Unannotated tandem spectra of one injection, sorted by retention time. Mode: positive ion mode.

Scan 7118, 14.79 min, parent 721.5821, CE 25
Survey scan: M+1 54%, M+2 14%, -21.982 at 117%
342.7910 (30), 347.2924 (41), 384.4688 (28), 397.2768 (966), 434.9438 (25), 472.8626 (25), 505.9040 (30), 721.5821 (999)

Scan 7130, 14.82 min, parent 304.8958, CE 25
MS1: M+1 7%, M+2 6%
80.9489 (37), 90.9776 (999), 111.1180 (40), 164.9212 (26), 168.0275 (34), 236.9086 (70)

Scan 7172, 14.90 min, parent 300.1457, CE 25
75.0344 (14), 89.0603 (17), 106.0659 (10), 168.0025 (10), 189.2311 (11), 300.1454 (999)

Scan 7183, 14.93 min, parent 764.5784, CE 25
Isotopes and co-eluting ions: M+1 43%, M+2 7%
85.0643 (22), 102.1286 (999), 168.0152 (23), 198.7928 (24)

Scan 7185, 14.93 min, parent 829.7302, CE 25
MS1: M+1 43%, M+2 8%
123.1184 (22), 466.9040 (22), 551.5065 (121), 573.4889 (128), 829.7283 (999)

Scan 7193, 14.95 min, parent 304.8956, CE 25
80.9488 (26), 90.9776 (999), 141.0991 (24), 197.8455 (26), 228.1396 (60), 236.9077 (74)

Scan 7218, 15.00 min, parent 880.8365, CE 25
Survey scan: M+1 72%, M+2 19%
81.0706 (71), 95.0863 (108), 97.1020 (72), 109.1021 (73), 239.2383 (59), 267.2671 (59), 579.5359 (999), 580.5355 (70), 606.5516 (69), 607.5664 (536)

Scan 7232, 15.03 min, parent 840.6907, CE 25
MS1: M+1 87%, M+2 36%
86.0225 (372), 126.1965 (425), 183.2669 (345), 301.5565 (999), 522.0772 (409), 674.7674 (407)

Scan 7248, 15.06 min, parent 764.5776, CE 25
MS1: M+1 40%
84.9877 (20), 98.1151 (20), 102.1285 (999), 144.8793 (25), 168.0196 (29), 172.9839 (20), 379.4341 (22), 658.9533 (25)

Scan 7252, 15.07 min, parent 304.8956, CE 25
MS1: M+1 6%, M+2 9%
80.9488 (54), 90.9775 (999), 96.9210 (30), 100.0803 (25), 110.0360 (25), 111.1175 (37), 158.9632 (34), 217.7539 (29), 236.9082 (68)

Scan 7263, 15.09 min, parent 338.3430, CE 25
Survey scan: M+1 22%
80.9489 (119), 81.0711 (130), 83.0864 (211), 97.1019 (290), 109.1013 (136), 135.1176 (188), 149.1324 (116), 303.3057 (207), 321.3154 (246), 338.3421 (999)

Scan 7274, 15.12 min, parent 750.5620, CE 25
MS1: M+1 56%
88.1130 (999), 130.8700 (26), 191.9822 (29), 194.8565 (26), 750.5554 (52)

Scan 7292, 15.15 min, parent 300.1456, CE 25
75.0345 (13), 75.0385 (12), 89.0605 (14), 106.0661 (17), 264.2423 (11), 264.2820 (10), 283.1735 (12), 300.1456 (999)

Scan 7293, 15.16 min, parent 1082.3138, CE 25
156.9491 (825), 424.2153 (999), 443.2745 (870), 543.8408 (800), 590.0403 (755), 778.3230 (835), 892.0582 (806)

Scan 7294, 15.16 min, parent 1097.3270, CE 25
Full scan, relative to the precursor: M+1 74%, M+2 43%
76.9858 (951), 110.9109 (881), 192.9154 (727), 287.0716 (999), 380.7068 (842)

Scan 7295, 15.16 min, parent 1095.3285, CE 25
82.0689 (909), 97.0619 (891), 159.8073 (961), 403.3102 (975), 556.9358 (972), 1087.7478 (999)

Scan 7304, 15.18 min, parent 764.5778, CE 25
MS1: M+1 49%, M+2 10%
102.1286 (999), 181.0507 (23), 221.5174 (27), 301.5413 (24), 312.3977 (27), 350.6538 (24)

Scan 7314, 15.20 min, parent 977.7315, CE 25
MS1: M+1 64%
181.0477 (486), 265.1417 (338), 461.3613 (999), 489.3562 (332), 505.3493 (327), 547.3621 (549), 631.4564 (957), 661.4655 (487), 677.4593 (452), 773.5900 (331)

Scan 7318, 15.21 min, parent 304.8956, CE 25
80.9488 (34), 90.9775 (999), 111.1177 (45), 158.9650 (38), 164.9214 (31), 236.9076 (68)

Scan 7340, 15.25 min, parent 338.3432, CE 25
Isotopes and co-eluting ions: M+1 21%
81.0708 (128), 83.0864 (150), 95.0863 (142), 97.1023 (182), 111.1179 (109), 123.1178 (112), 144.8690 (111), 303.3056 (197), 321.3154 (302), 338.3424 (999)

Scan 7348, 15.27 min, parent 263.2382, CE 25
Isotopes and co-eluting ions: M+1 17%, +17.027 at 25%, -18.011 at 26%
80.9490 (146), 81.0709 (196), 95.0864 (244), 109.1021 (181), 119.0866 (117), 121.1019 (115), 133.1025 (144), 135.1178 (141), 245.2279 (619), 263.2372 (999)

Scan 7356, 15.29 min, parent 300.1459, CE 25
75.0342 (12), 80.9485 (14), 89.0603 (15), 106.0657 (10), 133.0869 (11), 134.9378 (10), 163.1501 (10), 246.2293 (11), 291.9877 (10), 300.1456 (999)

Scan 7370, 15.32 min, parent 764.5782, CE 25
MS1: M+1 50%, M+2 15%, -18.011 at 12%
102.1286 (999), 141.0337 (22), 185.0189 (21), 190.1414 (22), 251.7683 (26), 274.8141 (22), 421.1754 (25)

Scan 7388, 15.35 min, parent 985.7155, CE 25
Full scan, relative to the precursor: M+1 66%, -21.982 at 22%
88.1133 (6), 291.2332 (73), 329.2480 (6), 331.2254 (24), 347.2584 (33), 655.4960 (19), 677.4789 (247), 985.7139 (999)

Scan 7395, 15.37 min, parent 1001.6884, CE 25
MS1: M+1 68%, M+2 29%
102.1290 (132), 116.9658 (71), 167.7918 (66), 379.9014 (63), 458.4562 (61), 495.0475 (61), 1001.6945 (999)

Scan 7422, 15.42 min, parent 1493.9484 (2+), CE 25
198.9752 (47), 278.9416 (328), 296.9523 (231), 599.5064 (601), 600.5108 (53), 741.4461 (122), 877.4388 (535), 895.4509 (999), 1213.7076 (50), 1493.9482 (648)

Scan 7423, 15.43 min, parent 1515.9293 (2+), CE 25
597.1945 (77), 599.5063 (221), 600.5039 (98), 617.1495 (55), 619.1732 (75), 899.4214 (999), 917.4336 (46), 1213.7010 (83), 1235.6934 (142), 1515.9308 (954)

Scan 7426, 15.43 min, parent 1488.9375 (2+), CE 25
290.9438 (416), 591.1825 (999), 592.1866 (154), 599.5063 (430), 600.5095 (185), 607.1531 (117), 609.1928 (169), 871.4225 (242), 889.4382 (394), 890.4410 (152)

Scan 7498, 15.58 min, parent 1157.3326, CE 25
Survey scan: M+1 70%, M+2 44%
138.0392 (982), 168.0232 (985), 309.2900 (999), 373.1193 (815), 410.8964 (973), 417.6997 (845), 677.6836 (984), 698.2584 (996), 778.6022 (903), 784.8422 (874)

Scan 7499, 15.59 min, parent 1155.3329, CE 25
110.9257 (783), 135.0590 (792), 141.0959 (799), 411.4052 (836), 418.4873 (914), 514.3252 (999)

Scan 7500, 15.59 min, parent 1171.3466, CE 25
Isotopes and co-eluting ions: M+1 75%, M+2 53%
178.9172 (883), 218.0623 (963), 222.9784 (841), 293.8734 (999)

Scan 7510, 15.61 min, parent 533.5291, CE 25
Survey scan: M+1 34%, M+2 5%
133.3762 (12), 533.5286 (999)

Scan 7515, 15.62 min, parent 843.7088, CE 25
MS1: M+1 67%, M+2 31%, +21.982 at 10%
132.1161 (7), 210.9190 (12), 293.2101 (118), 293.2458 (10), 321.2426 (14), 546.4623 (12), 551.5075 (11), 587.4677 (147), 592.2871 (8), 843.7091 (999)

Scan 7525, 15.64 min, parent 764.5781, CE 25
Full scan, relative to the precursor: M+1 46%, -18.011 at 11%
102.1286 (999), 104.4968 (23), 140.5679 (19), 144.8834 (23), 157.6596 (23), 301.5414 (80), 599.6769 (20)

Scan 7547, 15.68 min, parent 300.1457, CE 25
75.0344 (14), 75.0385 (11), 89.0606 (14), 106.0657 (13), 133.0863 (19), 155.7999 (10), 265.2151 (10), 300.1455 (999)

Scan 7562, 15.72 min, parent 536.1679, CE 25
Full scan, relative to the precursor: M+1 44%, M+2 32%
149.0451 (90), 167.0561 (276), 223.0663 (59), 239.0956 (79), 281.0508 (100), 299.0627 (999), 344.9778 (127), 359.0298 (150), 415.0374 (231), 503.1089 (71)

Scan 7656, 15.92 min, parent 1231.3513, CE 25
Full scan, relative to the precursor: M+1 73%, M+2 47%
82.5684 (230), 94.5175 (217), 136.2936 (214), 151.8017 (238), 301.5529 (999), 351.3162 (202), 722.4095 (252)

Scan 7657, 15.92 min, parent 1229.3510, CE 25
86.4141 (239), 120.4457 (274), 249.6405 (262), 301.5385 (999), 802.6229 (298), 963.0307 (293)

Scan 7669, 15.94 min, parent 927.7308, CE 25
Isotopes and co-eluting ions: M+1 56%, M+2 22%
461.3644 (186), 515.3757 (138), 599.5021 (154), 725.5726 (134), 727.5813 (160), 769.5944 (379), 771.6149 (999), 785.5872 (152), 881.7166 (230), 927.7325 (754)

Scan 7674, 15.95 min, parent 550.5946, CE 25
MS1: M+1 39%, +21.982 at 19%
137.6419 (12), 227.1615 (6), 298.3113 (12), 550.5936 (999)

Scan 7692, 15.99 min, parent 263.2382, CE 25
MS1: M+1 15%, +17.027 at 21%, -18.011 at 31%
81.0707 (215), 95.0866 (247), 109.1020 (189), 121.1024 (148), 123.1178 (133), 133.1019 (142), 149.1334 (122), 161.1331 (109), 245.2272 (538), 263.2371 (999)

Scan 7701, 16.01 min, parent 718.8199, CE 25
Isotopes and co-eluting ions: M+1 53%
79.8723 (8), 718.8191 (999)

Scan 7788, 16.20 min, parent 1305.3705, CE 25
124.8930 (619), 135.8441 (623), 173.7959 (680), 230.1085 (999), 367.2860 (683), 438.1868 (763), 925.7056 (871), 1082.3816 (676)

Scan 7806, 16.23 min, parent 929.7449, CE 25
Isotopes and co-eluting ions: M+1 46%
461.3606 (206), 487.3788 (129), 599.5020 (190), 658.5167 (135), 671.5257 (132), 727.5853 (148), 771.6142 (863), 787.6097 (358), 883.7397 (194), 929.7469 (999)

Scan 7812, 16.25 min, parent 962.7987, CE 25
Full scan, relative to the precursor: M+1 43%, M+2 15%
88.1131 (111), 102.1288 (999), 257.2304 (127), 877.7103 (143)

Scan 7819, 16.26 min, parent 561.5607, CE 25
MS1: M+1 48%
140.3837 (12), 301.5560 (12), 561.5604 (999)

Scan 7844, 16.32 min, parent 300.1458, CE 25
75.0343 (14), 89.0604 (21), 97.9245 (9), 113.0594 (10), 133.0861 (10), 157.9671 (9), 167.0256 (8), 204.1800 (9), 264.2398 (8), 300.1455 (999)

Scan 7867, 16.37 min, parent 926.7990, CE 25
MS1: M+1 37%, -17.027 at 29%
81.0708 (741), 83.0862 (425), 95.0863 (993), 109.1018 (744), 577.5151 (691), 578.5219 (999), 579.5278 (612), 604.5289 (409), 627.5233 (406), 858.7592 (675)

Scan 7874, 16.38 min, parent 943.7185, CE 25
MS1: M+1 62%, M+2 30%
102.1283 (77), 110.9219 (35), 195.0435 (36), 222.2470 (31), 270.9720 (32), 311.2560 (35), 352.0703 (36), 474.9527 (35), 875.7023 (107), 943.7175 (999)

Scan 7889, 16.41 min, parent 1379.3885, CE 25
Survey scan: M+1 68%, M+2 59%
75.6689 (218), 95.3073 (197), 123.7080 (241), 159.7745 (245), 205.6015 (229), 228.8667 (293), 301.5561 (999)

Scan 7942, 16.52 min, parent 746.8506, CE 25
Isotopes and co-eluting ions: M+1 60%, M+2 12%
82.9811 (35), 82.9874 (6), 89.0610 (5), 746.8510 (999)

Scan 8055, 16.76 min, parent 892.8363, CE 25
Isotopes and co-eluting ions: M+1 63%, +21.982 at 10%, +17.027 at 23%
88.0767 (13), 88.1129 (999)

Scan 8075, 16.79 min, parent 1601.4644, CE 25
95.0863 (71), 109.1019 (44), 239.2378 (87), 523.4736 (914), 524.4769 (158), 549.4894 (999), 550.4929 (196), 551.5049 (849), 552.5081 (153), 577.5210 (145)

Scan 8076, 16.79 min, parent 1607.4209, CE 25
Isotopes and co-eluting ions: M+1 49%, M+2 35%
523.4737 (46), 545.4558 (63), 549.4893 (51), 551.5047 (46), 571.4713 (85), 573.4868 (61), 801.6962 (594), 802.7001 (201), 827.7119 (999), 828.7153 (350)

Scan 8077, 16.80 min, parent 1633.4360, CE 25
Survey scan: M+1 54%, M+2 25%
551.5048 (35), 573.4872 (45), 575.5053 (46), 597.4871 (91), 801.6961 (320), 802.6998 (79), 827.7120 (154), 828.7150 (42), 853.7268 (999), 854.7308 (280)

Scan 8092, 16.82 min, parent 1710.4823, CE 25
97.7456 (30), 575.5053 (64), 597.4874 (116), 599.5032 (38), 623.5031 (56), 853.7275 (737), 854.7318 (133), 879.7428 (999), 880.7462 (185), 905.7591 (54)

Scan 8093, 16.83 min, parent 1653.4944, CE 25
81.0708 (93), 95.0864 (109), 523.4742 (388), 549.4901 (264), 551.5054 (508), 575.5057 (999), 576.5087 (168), 577.5214 (485), 601.5220 (511), 602.5238 (88)

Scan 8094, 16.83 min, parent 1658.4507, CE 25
597.4883 (82), 623.5042 (51), 801.6974 (203), 802.7021 (54), 827.7133 (165), 828.7148 (49), 853.7288 (325), 854.7321 (99), 879.7439 (999), 880.7473 (285)

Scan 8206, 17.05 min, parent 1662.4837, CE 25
95.0791 (30), 551.5053 (98), 552.5084 (22), 573.4872 (122), 577.5212 (64), 599.5033 (102), 829.7280 (601), 830.7318 (110), 855.7432 (999), 856.7468 (186)

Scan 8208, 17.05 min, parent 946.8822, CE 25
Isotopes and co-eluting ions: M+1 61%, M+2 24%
88.1130 (999)

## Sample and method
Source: Mus musculus
MS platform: Thermo Q Exactive Plus Orbitrap
Sample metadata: method: positive mode, reversed phase C18; material: liver; treatment: normal diet; genotype: LBP overexpression knock-in (LBP KI/KI); time: 16 weeks; chromatography: Reversed phase; ACQUITY UPLC CSH C18 (100 x 2.1mm,1.7um)
Data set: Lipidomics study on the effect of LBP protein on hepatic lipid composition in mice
